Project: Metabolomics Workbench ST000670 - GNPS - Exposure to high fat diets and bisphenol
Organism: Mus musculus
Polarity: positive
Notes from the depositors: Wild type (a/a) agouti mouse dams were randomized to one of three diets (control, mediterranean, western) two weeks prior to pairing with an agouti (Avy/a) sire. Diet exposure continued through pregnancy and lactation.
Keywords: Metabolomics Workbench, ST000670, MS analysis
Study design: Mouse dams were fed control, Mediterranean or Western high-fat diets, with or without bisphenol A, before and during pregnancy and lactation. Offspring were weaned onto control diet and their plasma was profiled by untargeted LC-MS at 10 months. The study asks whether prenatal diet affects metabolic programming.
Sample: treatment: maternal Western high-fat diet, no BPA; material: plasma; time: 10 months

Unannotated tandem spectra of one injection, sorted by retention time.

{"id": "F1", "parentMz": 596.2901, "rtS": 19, "mass": [561.2189, 433.1797, 217.0923, 173.0691, 579.2272, 389.1564, 155.0594, 345.1324, 451.1864, 327.1234, 235.1021, 261.1135, 199.0831, 323.1494, 543.1990, 363.1350, 309.1098, 579.1824], "height": [1000, 737, 621, 515, 418, 314, 269, 234, 190, 86, 56, 44, 36, 35, 32, 27, 26, 24]}

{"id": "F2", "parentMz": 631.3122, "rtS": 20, "mass": [433.2057, 217.1065, 596.2896, 173.0801, 155.0691, 561.2505, 389.1807, 345.1521, 477.2318, 579.2621, 605.2814, 261.1319, 451.2135, 327.1417, 614.2343, 587.2602, 199.0974, 323.1656], "height": [1000, 902, 761, 541, 500, 474, 440, 274, 228, 211, 172, 158, 116, 105, 104, 102, 80, 63]}

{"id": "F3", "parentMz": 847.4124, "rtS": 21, "mass": [812.3923, 433.2061, 847.4131, 649.3043, 631.3103, 217.1059, 777.3602, 155.0698, 605.2756, 693.3295, 173.0796, 389.1791, 561.2545, 477.2288, 821.3831, 261.1319, 812.3273, 822.3809], "height": [1000, 958, 868, 724, 589, 542, 437, 334, 317, 309, 289, 289, 272, 251, 191, 174, 167, 130]}

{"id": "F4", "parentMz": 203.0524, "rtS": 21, "mass": [120.9653, 203.0513, 96.9205, 104.9918], "height": [1000, 993, 67, 61]}

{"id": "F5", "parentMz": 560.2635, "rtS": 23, "mass": [560.2614, 292.8743, 538.8834, 538.2749, 276.8991, 294.8727, 136.9397, 440.9083, 456.8836, 218.9421, 316.9193, 300.9436, 234.9166, 114.8920, 112.8960, 462.6678, 538.7151, 278.8970], "height": [1000, 493, 473, 341, 303, 297, 281, 249, 183, 173, 169, 163, 140, 114, 111, 102, 95, 89]}

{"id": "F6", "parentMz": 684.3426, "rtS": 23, "mass": [586.8051, 292.8754, 488.8288, 308.8488, 560.2601, 136.9391, 234.9158, 316.9189, 332.8928, 294.8729, 390.8518, 218.9408, 112.8943, 684.3359, 504.8045, 414.8953, 210.8704, 406.8267], "height": [1000, 907, 872, 537, 399, 328, 323, 296, 233, 186, 157, 156, 135, 129, 121, 107, 105, 96]}

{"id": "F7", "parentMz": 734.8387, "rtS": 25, "mass": [687.2612, 316.9199, 610.8484, 332.8921, 234.9164, 512.8727, 734.8348, 292.8744, 708.8239, 414.8949, 554.8602, 136.9395, 218.9409, 636.8616, 538.8839, 472.8491, 456.8824, 276.9017], "height": [1000, 217, 207, 185, 181, 168, 166, 111, 108, 95, 72, 70, 64, 61, 59, 57, 53, 47]}

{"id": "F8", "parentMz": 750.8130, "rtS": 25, "mass": [292.8750, 687.2629, 750.8116, 472.8560, 554.8585, 734.8367, 570.8333, 735.3222, 652.8286, 316.9192, 456.8846, 610.8523, 234.9153, 414.8997, 512.8755, 332.8972, 276.9023, 218.9430], "height": [1000, 738, 697, 598, 539, 530, 492, 360, 345, 337, 305, 269, 247, 225, 214, 198, 198, 180]}

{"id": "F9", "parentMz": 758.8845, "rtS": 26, "mass": [758.8824, 578.9033, 316.9187, 480.9239, 496.8990, 660.9043, 300.9450, 594.8740, 562.9297, 750.8137, 292.8730, 398.9229, 218.9419, 136.9388, 751.2615, 234.9150, 464.9506, 332.8936], "height": [1000, 807, 650, 531, 376, 372, 357, 354, 351, 345, 306, 267, 255, 229, 214, 182, 151, 144]}

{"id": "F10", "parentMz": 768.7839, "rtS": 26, "mass": [758.8760, 316.9197, 578.8998, 480.9258, 300.9466, 660.9034, 562.9304, 768.7826, 594.8771, 572.8301, 398.9239, 496.8958, 218.9415, 750.8071, 332.8942, 490.8280, 136.9394, 234.9161], "height": [1000, 972, 754, 714, 592, 488, 424, 420, 356, 333, 332, 328, 326, 302, 279, 264, 259, 255]}

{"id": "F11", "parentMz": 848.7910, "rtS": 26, "mass": [848.7825, 758.8793, 570.8316, 292.8735, 316.9198, 768.7712, 554.8584, 578.9006, 750.8174, 480.9276, 294.8744, 668.8104, 332.8904, 496.9030, 392.9030, 768.8931, 300.9450, 572.8306], "height": [1000, 580, 566, 565, 542, 531, 501, 402, 390, 362, 292, 276, 271, 236, 226, 217, 210, 209]}

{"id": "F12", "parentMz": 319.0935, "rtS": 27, "mass": [319.0923, 138.9372, 136.9388, 218.9428, 220.9403, 300.9453, 295.0115, 236.9163, 274.9108, 94.9298, 160.9006, 301.1225, 176.8753, 301.0955, 176.9312, 301.0831, 301.1644, 198.9884], "height": [1000, 277, 259, 198, 116, 112, 68, 49, 40, 38, 28, 24, 21, 21, 16, 16, 14, 9]}

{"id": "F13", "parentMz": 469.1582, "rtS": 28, "mass": [469.1614, 433.2059, 450.2318, 155.0690, 447.2502, 389.1832, 217.1064, 173.0806, 450.1366, 431.2659, 447.2939, 408.9526, 359.0648, 431.8423], "height": [1000, 996, 253, 172, 72, 68, 49, 45, 37, 32, 28, 27, 23, 22]}

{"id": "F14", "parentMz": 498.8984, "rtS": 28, "mass": [469.1573, 433.2074, 316.9211, 469.0332, 496.8972, 300.9485, 218.9439, 498.9014, 497.1694, 136.9397, 340.8822, 176.8735, 450.2414, 160.8989, 398.9166, 234.9134, 469.2359, 138.9407], "height": [1000, 311, 257, 183, 162, 160, 158, 155, 148, 145, 134, 133, 128, 123, 121, 118, 105, 103]}

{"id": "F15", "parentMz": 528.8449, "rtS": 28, "mass": [469.2281, 340.8768, 469.1532, 433.2147, 176.8733, 469.1751, 499.1872, 316.9276, 234.9176, 499.0518, 498.8983, 136.9382, 450.2309, 332.8912, 236.9084, 447.2561, 300.9456, 499.1382], "height": [1000, 622, 593, 537, 481, 398, 391, 343, 335, 305, 293, 243, 223, 208, 189, 185, 182, 156]}

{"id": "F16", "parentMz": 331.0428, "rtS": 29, "mass": [277.0839, 331.0437, 287.0544, 243.0647, 299.1330, 305.0659, 269.0435, 166.9477, 225.0542, 261.0737, 199.0728, 56.9656, 296.2262, 314.1448, 269.0539, 112.8968, 251.0319, 215.0649], "height": [1000, 987, 273, 187, 129, 122, 114, 90, 83, 73, 73, 72, 67, 58, 53, 52, 51, 48]}

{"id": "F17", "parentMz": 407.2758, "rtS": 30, "mass": [387.1788, 407.2788, 404.2040, 267.1219, 353.2480, 347.0233, 371.2596, 369.1681, 147.0632, 335.2334, 390.1879, 281.0998, 404.2738], "height": [1000, 201, 157, 107, 84, 51, 49, 36, 34, 25, 25, 21, 20]}

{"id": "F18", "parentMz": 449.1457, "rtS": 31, "mass": [426.1396, 355.2622, 373.2728, 426.3209, 449.1493, 432.2098, 337.2511, 393.0882, 298.1384, 133.0632, 319.2447, 213.1630, 427.1451, 337.0248, 297.1283, 391.2826, 134.0680, 412.9594], "height": [1000, 506, 243, 116, 54, 51, 44, 43, 38, 34, 31, 29, 26, 26, 23, 23, 21, 20]}

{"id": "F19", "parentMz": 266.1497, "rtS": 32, "mass": [266.1498, 136.0855, 249.1107, 249.0716, 133.0636, 135.0800, 249.0790, 157.0057, 140.0442, 97.0276], "height": [1000, 152, 87, 65, 63, 48, 43, 17, 16, 14]}

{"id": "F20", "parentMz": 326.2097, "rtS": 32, "mass": [326.2091, 266.1519, 309.2272, 88.1152, 249.1876, 266.1951, 266.2205, 266.1726, 249.0764, 59.0547, 147.1128, 135.0816, 173.1518, 291.1938, 203.1057], "height": [1000, 217, 146, 70, 37, 34, 34, 33, 33, 24, 19, 18, 14, 9, 7]}

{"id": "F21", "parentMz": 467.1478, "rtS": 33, "mass": [460.2685, 415.2102, 135.0794, 119.0857, 467.1454, 281.1364, 295.1190, 437.1926], "height": [1000, 696, 109, 95, 81, 77, 29, 21]}

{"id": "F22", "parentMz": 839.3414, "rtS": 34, "mass": [453.1677, 425.1359, 839.3394, 521.3077], "height": [1000, 228, 104, 47]}

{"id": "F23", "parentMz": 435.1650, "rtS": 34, "mass": [418.2184, 119.0845, 120.0878, 136.0826, 135.0788, 121.0919, 435.1689, 137.0853, 283.1439, 228.1929, 229.0005, 284.1441, 417.2158, 165.0282, 183.0402, 107.0848, 133.0635, 108.0881], "height": [1000, 384, 362, 135, 133, 124, 92, 85, 65, 62, 55, 51, 50, 36, 36, 27, 27, 24]}

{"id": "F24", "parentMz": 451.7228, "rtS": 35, "mass": [418.2196, 435.1657, 417.2169, 435.2486, 435.2729, 283.1427, 136.0832, 435.2046, 435.1918, 417.2956, 229.0013, 135.0775, 284.1486, 183.0430, 434.2009, 138.0875, 120.0911], "height": [1000, 153, 120, 106, 86, 82, 74, 53, 52, 49, 47, 45, 32, 29, 26, 26, 24]}

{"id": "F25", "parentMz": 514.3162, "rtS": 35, "mass": [514.3125, 454.1696, 474.2741, 415.2095, 100.1117, 119.0844, 135.0781, 281.1395, 454.2353, 472.1643, 55.0571, 83.0860], "height": [1000, 522, 414, 175, 136, 83, 28, 27, 22, 16, 12, 12]}

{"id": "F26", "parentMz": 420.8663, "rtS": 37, "mass": [357.2775, 410.3250, 375.2845, 376.2616, 339.2705, 261.1878, 414.2131, 321.2561, 215.1781, 247.1675, 287.1456, 153.0696], "height": [1000, 156, 106, 105, 99, 92, 89, 36, 33, 31, 30, 21]}

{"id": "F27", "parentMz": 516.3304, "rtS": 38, "mass": [516.3312, 102.1281, 513.1791, 471.1689, 453.1606, 101.1082, 453.2379, 455.1663, 513.2995, 60.0822, 513.3480, 415.2144], "height": [1000, 853, 361, 49, 46, 41, 30, 22, 22, 21, 19, 19]}

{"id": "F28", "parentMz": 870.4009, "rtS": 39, "mass": [455.1691, 456.1711, 454.1712, 453.1672], "height": [1000, 770, 366, 184]}

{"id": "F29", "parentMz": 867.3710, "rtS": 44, "mass": [453.1671, 867.3712, 454.5579, 454.2453, 454.7238, 454.0588, 454.3831, 454.8819, 451.7237, 454.4120, 455.0594], "height": [1000, 236, 143, 56, 47, 46, 42, 37, 34, 32, 29]}

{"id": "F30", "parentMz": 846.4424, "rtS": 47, "mass": [415.2107, 432.2378, 846.4418, 119.0858, 281.1385, 135.0804], "height": [1000, 287, 140, 90, 66, 26]}

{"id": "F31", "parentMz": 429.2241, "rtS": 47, "mass": [429.2273, 318.9228, 208.9520, 119.0850, 133.1010, 369.1838, 313.1188, 98.9841, 133.0646, 257.0556, 327.1841, 383.3340, 75.0004, 172.9729, 227.0472, 175.0169, 411.2812, 345.1941], "height": [1000, 849, 722, 614, 608, 593, 486, 292, 83, 70, 60, 53, 47, 43, 39, 35, 32, 30]}

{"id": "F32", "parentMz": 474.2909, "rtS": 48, "mass": [59.0622, 415.2102, 119.0850, 429.2267, 457.2224, 135.0800, 88.1126, 133.1004, 281.1362, 428.8889, 60.0823, 60.0659, 318.9196, 457.2771, 472.7642, 149.0951, 313.1194, 295.1528], "height": [1000, 848, 844, 580, 382, 208, 197, 157, 154, 124, 110, 108, 59, 47, 47, 40, 37, 37]}

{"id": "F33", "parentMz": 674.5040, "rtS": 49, "mass": [674.5027, 614.1797, 657.4750, 514.3147, 437.1924, 415.2116, 616.1740, 514.3933, 514.1837, 175.1314, 615.1837, 233.1729, 459.2764, 656.1729, 291.2166, 454.1660, 555.1683, 497.3646], "height": [1000, 696, 191, 152, 92, 67, 66, 62, 58, 55, 45, 44, 31, 29, 27, 27, 26, 23]}

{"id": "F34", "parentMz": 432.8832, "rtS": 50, "mass": [416.2155, 119.0855, 415.2114, 135.0803, 120.0886, 281.1382, 136.0831, 282.1411, 133.0644, 432.8849, 107.0856, 147.0648, 129.0542, 313.1198, 134.0681], "height": [1000, 643, 389, 283, 218, 118, 100, 83, 62, 47, 43, 28, 27, 25, 21]}

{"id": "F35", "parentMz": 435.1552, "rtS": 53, "mass": [435.1570, 415.2122, 135.0800, 119.0851, 418.2211, 133.0643, 281.1385, 432.2426, 120.0892, 136.0841, 210.9475, 391.1640, 98.9849, 295.1166, 322.9164, 129.0536, 284.1492], "height": [1000, 601, 196, 167, 135, 103, 94, 42, 35, 21, 17, 15, 13, 13, 13, 13, 12]}

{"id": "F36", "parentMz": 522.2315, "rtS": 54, "mass": [449.1492, 393.0860, 522.2374, 415.2113, 460.2686, 337.0242, 260.9922, 466.1748], "height": [1000, 343, 108, 103, 90, 86, 43, 23]}

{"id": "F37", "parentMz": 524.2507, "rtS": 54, "mass": [451.1638, 449.1479, 393.0864, 395.1015, 331.1304, 337.0235, 433.1556, 387.1932, 507.2265, 522.2374, 377.0907, 260.9917], "height": [1000, 529, 225, 179, 114, 71, 63, 63, 58, 46, 45, 43]}

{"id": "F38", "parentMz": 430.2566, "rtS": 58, "mass": [133.0641, 251.1267, 423.1566, 430.2595, 385.2020, 413.1968, 406.1621, 279.1226, 350.0984], "height": [1000, 747, 644, 493, 123, 77, 40, 40, 22]}

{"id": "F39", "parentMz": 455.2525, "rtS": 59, "mass": [455.2542, 419.3152, 59.0622, 436.3391, 436.1563, 383.2925, 401.3083, 437.1912, 359.3036, 373.3124, 341.2856, 365.2810, 223.1676, 437.1650, 257.1836, 437.3480, 436.3040, 419.2264], "height": [1000, 620, 486, 457, 295, 275, 242, 111, 91, 89, 89, 80, 60, 48, 41, 40, 35, 34]}

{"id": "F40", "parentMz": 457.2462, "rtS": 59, "mass": [455.1668, 59.0622, 455.2530, 161.1311, 355.2152, 440.2660, 198.9895, 119.0846, 423.2398, 133.1014, 373.2242, 419.3144, 415.1331, 180.9790, 311.1191, 281.1444, 156.1389, 415.2377], "height": [1000, 265, 254, 235, 156, 139, 102, 99, 92, 73, 67, 47, 39, 38, 37, 33, 33, 31]}

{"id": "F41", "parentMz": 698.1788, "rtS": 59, "mass": [656.1684, 698.1804, 457.2599, 521.1402, 594.1681, 638.1573, 626.1610, 612.1791, 455.1694], "height": [1000, 468, 116, 106, 100, 60, 38, 30, 28]}

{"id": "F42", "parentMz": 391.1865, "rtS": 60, "mass": [149.0229, 391.1862, 173.0950, 327.0772, 167.0326, 344.2240, 344.3157, 145.1009, 331.0467, 279.1600, 173.1145, 241.1176, 158.0714, 287.0586, 344.2509, 152.0601, 349.1864, 251.0478], "height": [1000, 853, 369, 337, 150, 113, 102, 98, 72, 68, 66, 48, 43, 43, 42, 31, 28, 27]}

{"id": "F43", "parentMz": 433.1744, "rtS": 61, "mass": [416.2141, 119.0850, 120.0883, 135.0798, 282.1418, 343.1298, 136.0825, 281.1378, 399.1952, 392.1671, 133.0643, 433.1734, 287.0692, 415.2112, 134.0678, 296.1236, 399.2539, 399.3250], "height": [1000, 486, 278, 216, 121, 117, 105, 72, 68, 66, 57, 40, 34, 29, 27, 24, 22, 20]}

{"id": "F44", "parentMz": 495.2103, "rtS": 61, "mass": [495.2132, 184.0725, 416.2145, 185.0762, 433.2369, 435.1585, 282.1425, 477.3177, 433.1814, 281.1337, 437.1932, 124.9994, 392.1709, 135.0808, 493.6583, 398.2052, 399.1892, 136.0823], "height": [1000, 414, 290, 108, 44, 41, 32, 24, 19, 18, 16, 15, 15, 14, 13, 12, 12, 10]}

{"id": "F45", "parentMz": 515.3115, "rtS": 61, "mass": [515.3125, 495.2150, 495.3278, 59.0626, 184.0727, 416.2147, 435.1613, 185.0746, 119.0869, 101.1078, 272.2622, 497.2910, 494.3148, 100.1124, 495.2680, 437.1909, 101.0703, 495.4361], "height": [1000, 491, 292, 198, 135, 48, 42, 34, 28, 25, 22, 19, 19, 19, 16, 15, 15, 13]}

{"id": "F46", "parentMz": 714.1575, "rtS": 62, "mass": [672.1398, 714.1514, 515.3104, 610.1431, 690.1429, 654.1302, 272.2570, 495.2152, 537.1154, 628.1455], "height": [1000, 682, 269, 185, 51, 50, 42, 42, 31, 24]}

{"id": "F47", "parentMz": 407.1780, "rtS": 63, "mass": [407.1790, 272.2589, 341.0923, 358.2023, 337.2104, 341.1881, 292.9843, 347.0186, 133.0659, 313.1437, 254.2388, 149.0251, 295.0265, 205.0901, 295.1646, 355.2129, 351.0965, 319.2711], "height": [1000, 452, 290, 258, 255, 152, 145, 111, 101, 92, 83, 82, 77, 53, 38, 28, 28, 27]}

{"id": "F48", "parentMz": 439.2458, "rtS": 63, "mass": [407.1807, 407.1317, 119.0855, 407.2692, 341.0947, 358.1935, 422.3342, 272.2605, 407.2275, 386.3322, 239.1487, 133.0661, 127.0865, 407.2370, 404.3169, 337.2382, 88.1133], "height": [1000, 465, 349, 99, 91, 75, 54, 43, 40, 39, 30, 30, 30, 27, 26, 24, 22]}

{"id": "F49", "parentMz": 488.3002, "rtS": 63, "mass": [468.3081, 184.0725, 450.2975, 488.3002, 460.2666, 415.2104, 119.0859, 425.2367], "height": [1000, 343, 111, 80, 71, 68, 28, 23]}

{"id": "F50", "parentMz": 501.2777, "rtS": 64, "mass": [492.3123, 468.3079, 184.0726, 307.1047, 475.3014, 419.1794, 474.3000, 475.2400, 353.1822, 251.0462, 501.2727, 363.1688, 415.2111, 419.2387, 119.0850, 119.0922, 445.1621, 258.1147], "height": [1000, 503, 288, 167, 161, 121, 111, 107, 99, 93, 73, 69, 65, 60, 57, 54, 41, 32]}

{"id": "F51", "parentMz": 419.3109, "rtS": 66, "mass": [313.1192, 215.1418, 386.2068, 372.3078, 369.1782, 219.1385, 419.3171, 159.0793, 201.1249, 321.2412, 187.1089, 173.1318, 386.3214, 173.0935, 386.2732, 257.0568, 285.1060, 201.1418], "height": [1000, 402, 358, 241, 197, 177, 150, 147, 145, 136, 131, 104, 87, 74, 72, 67, 53, 52]}

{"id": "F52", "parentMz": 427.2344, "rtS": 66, "mass": [419.1818, 427.2340, 59.0619, 313.1194, 386.2105, 369.1808, 419.3140, 59.0733, 372.3141, 219.1346, 323.2729, 215.1411, 247.1681, 419.2259, 373.1754, 337.2808], "height": [1000, 327, 195, 125, 120, 72, 60, 52, 42, 27, 26, 26, 23, 22, 21, 20]}

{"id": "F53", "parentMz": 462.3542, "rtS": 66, "mass": [415.2086, 391.1598, 462.3572, 135.0788, 281.1369, 432.2292, 119.0854, 223.1673, 445.3326, 419.1797, 427.2330, 120.0869, 417.2142, 421.1833, 409.3153, 432.2473, 427.3167, 163.1473], "height": [1000, 174, 172, 170, 161, 139, 121, 91, 90, 86, 58, 55, 55, 53, 48, 45, 42, 39]}

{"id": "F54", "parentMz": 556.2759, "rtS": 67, "mass": [556.2778, 518.3235, 542.3210, 497.2047, 525.1835, 184.0724, 500.3145, 483.2485, 371.2291, 521.4141, 104.1070, 514.1894, 337.2717, 539.4048, 494.3212, 542.2087, 542.3854, 146.9807], "height": [1000, 627, 603, 165, 146, 119, 74, 72, 63, 41, 36, 29, 26, 25, 21, 20, 20, 18]}

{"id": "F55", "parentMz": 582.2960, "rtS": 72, "mass": [582.2928, 566.3188, 507.2457, 523.2180, 383.2529, 558.2946, 361.2737, 162.9539, 146.9803, 104.1064], "height": [1000, 477, 260, 209, 35, 29, 24, 23, 18, 11]}

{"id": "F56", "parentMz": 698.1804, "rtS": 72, "mass": [582.2917, 656.1649, 523.2207, 566.3169, 698.1732, 507.2461, 521.1382, 594.1624, 638.1546, 612.1666, 580.4415, 626.1507], "height": [1000, 319, 301, 244, 226, 97, 46, 46, 38, 29, 26, 25]}

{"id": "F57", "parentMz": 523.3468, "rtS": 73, "mass": [523.3495, 184.0723, 186.0762, 185.0761, 187.0819, 505.3427, 450.1550, 506.2981, 86.0979, 125.0014, 104.1073], "height": [1000, 386, 242, 189, 85, 37, 36, 19, 13, 12, 10]}

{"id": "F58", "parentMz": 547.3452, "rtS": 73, "mass": [547.3474, 385.2721, 526.2936, 184.0726, 185.0756, 523.3459, 186.0773, 526.3419, 529.3370, 467.2755, 508.2804, 337.2729, 104.1077, 187.0792, 545.5891, 526.4111, 124.9997, 133.1052], "height": [1000, 539, 452, 196, 114, 113, 105, 74, 70, 55, 34, 32, 27, 23, 17, 17, 15, 11]}

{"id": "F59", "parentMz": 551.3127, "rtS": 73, "mass": [547.3488, 526.2918, 184.0719, 385.2719, 186.0764, 185.0756, 529.3350, 551.3054, 104.1084, 240.0964, 526.3360, 187.0791, 492.2752, 502.3257, 523.3405, 337.2679, 520.3349, 179.0293], "height": [1000, 265, 201, 193, 116, 100, 90, 59, 55, 54, 48, 40, 37, 30, 28, 27, 26, 23]}

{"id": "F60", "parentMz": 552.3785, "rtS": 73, "mass": [494.3242, 547.3461, 184.0734, 552.3727, 476.3100, 517.3978, 526.2858, 104.1071, 492.2750, 473.2028, 526.3217, 497.2090, 337.2771, 529.3522, 523.3516, 216.9787, 240.0977], "height": [1000, 249, 185, 155, 110, 52, 47, 40, 35, 35, 32, 32, 31, 28, 24, 22, 21]}

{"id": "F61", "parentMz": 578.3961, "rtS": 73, "mass": [520.3397, 570.3464, 184.0732, 578.3936, 552.3399, 494.3221, 185.0758, 502.3252], "height": [1000, 606, 446, 100, 48, 38, 36, 31]}

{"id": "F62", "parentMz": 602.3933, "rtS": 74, "mass": [544.3395, 590.3216, 184.0729, 531.2477, 602.3936, 526.3315, 520.3375], "height": [1000, 282, 180, 180, 94, 44, 35]}

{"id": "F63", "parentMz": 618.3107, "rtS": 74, "mass": [616.1749, 618.3069, 557.1607, 558.2827, 498.1515, 606.2984, 502.2583, 104.1071, 337.2029], "height": [1000, 467, 219, 60, 31, 30, 29, 23, 20]}

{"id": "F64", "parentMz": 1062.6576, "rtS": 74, "mass": [1039.6677, 1062.6539, 520.3375, 543.3223, 542.3182, 184.0728, 544.3350], "height": [1000, 653, 187, 40, 40, 30, 21]}

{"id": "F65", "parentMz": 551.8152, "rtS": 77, "mass": [542.3193, 483.2468, 551.8134, 337.2733, 104.1066, 526.3285, 502.3268, 494.3246, 184.0727, 473.1954, 343.1935, 240.0965, 497.1964, 479.1839, 527.3317, 146.9806, 337.2045, 503.3321], "height": [1000, 832, 145, 118, 86, 71, 60, 47, 43, 42, 40, 39, 38, 37, 34, 33, 32, 23]}

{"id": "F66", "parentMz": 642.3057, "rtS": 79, "mass": [568.3377, 642.3055, 184.0724, 582.2850, 550.3271, 526.2593, 343.1926, 509.2527, 104.1059, 523.2101], "height": [1000, 730, 279, 225, 130, 66, 61, 27, 23, 22]}

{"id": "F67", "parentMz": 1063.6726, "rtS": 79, "mass": [1063.6672, 544.3389, 520.3387, 1060.2551, 184.0728, 623.4383, 647.4380, 502.3281, 526.3276, 642.3027], "height": [1000, 136, 128, 17, 16, 10, 9, 9, 8, 6]}

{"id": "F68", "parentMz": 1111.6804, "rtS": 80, "mass": [1111.6699, 1063.6698, 544.3384, 520.3391, 568.3363, 184.0723, 526.3254], "height": [1000, 897, 288, 215, 62, 25, 20]}

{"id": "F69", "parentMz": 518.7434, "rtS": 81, "mass": [184.0718, 473.1958, 502.3293, 474.1954, 500.3170, 104.1062, 124.9984, 337.2012, 459.2467, 455.1792, 313.2729, 457.2433, 444.3134, 185.0731, 228.9737, 337.2682, 501.3005, 319.1983], "height": [1000, 433, 288, 252, 124, 116, 69, 51, 49, 48, 45, 40, 37, 34, 32, 32, 28, 27]}

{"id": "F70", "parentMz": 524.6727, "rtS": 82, "mass": [481.2319, 184.0717, 186.0766, 506.3401, 185.0755, 463.2240, 187.0790, 520.3397, 104.1059, 518.3203, 504.3351, 482.2363, 519.3317, 188.0816, 522.6833, 383.2529, 522.3364, 361.2729], "height": [1000, 554, 523, 495, 342, 239, 230, 162, 126, 101, 101, 91, 89, 83, 81, 66, 56, 53]}

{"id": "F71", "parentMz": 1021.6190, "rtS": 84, "mass": [520.3399, 1021.6256, 544.3397, 776.5739, 502.3279], "height": [1000, 509, 257, 95, 24]}

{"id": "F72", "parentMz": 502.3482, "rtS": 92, "mass": [502.3466, 443.2734, 361.2734, 485.3478, 484.2814, 359.2061, 313.2733, 291.2311, 319.2805, 490.3891, 399.2481, 330.2778, 251.2009, 165.0900, 203.1779, 121.0638, 269.2267, 485.2865], "height": [1000, 218, 184, 156, 90, 62, 61, 29, 22, 18, 18, 16, 15, 14, 12, 12, 12, 11]}

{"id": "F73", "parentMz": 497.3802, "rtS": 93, "mass": [184.0730, 479.3325, 185.0760, 104.1078, 124.9997, 105.1109, 314.2770, 495.7555, 86.0974, 420.2586, 258.1096, 313.2726], "height": [1000, 521, 433, 194, 79, 69, 66, 59, 46, 26, 23, 21]}

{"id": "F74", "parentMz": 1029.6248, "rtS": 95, "mass": [1029.6276, 1013.6534, 534.2943, 518.3214, 459.2479, 475.2224], "height": [1000, 574, 295, 198, 45, 29]}
